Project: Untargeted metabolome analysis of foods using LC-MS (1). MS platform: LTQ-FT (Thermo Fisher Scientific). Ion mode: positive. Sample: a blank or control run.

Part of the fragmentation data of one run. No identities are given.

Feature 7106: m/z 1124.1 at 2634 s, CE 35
877.1 999

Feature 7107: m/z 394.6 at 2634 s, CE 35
156.4 732
169.2 321
241.2 650
250.0 207
256.9 999
261.5 563
347.7 279
349.1 429
371.7 652
376.0 296
377.0 997

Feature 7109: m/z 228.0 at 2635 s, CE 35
88.0 28
95.8 31
158.2 39
186.9 999
210.2 94
214.1 47

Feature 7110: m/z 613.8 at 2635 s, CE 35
578.2 757
596.3 999

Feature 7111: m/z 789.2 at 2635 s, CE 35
453.3 439
743.1 999
770.9 718

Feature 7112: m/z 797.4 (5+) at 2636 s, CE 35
1864.1 180
1880.6 185
1938.2 471
1946.3 234
1949.7 175
1953.5 189
1957.3 544
1958.5 999
1963.9 336
1967.0 576
1970.3 405
1977.0 387
1977.8 531
1981.3 279
1984.4 181
1988.8 208
1991.1 333
1998.7 347

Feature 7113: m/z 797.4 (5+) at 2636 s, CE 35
1879.3 198
1915.8 260
1926.6 999
1939.4 258
1965.6 329
1967.7 207
1976.5 200
1978.2 472
1979.3 176
1980.7 529
1983.5 369
1985.2 544
1986.5 358
1988.6 366
1989.6 181
1992.9 525
1997.0 391
1999.9 497

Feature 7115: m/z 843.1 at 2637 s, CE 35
538.2 999

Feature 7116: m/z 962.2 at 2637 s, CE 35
788.6 999
822.4 891

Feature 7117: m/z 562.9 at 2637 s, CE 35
166.4 999
364.1 405
527.1 419
544.4 831

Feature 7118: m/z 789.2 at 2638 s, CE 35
290.0 999
393.7 557

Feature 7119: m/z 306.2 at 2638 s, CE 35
94.5 126
264.8 410
271.1 182
288.0 999
288.8 566
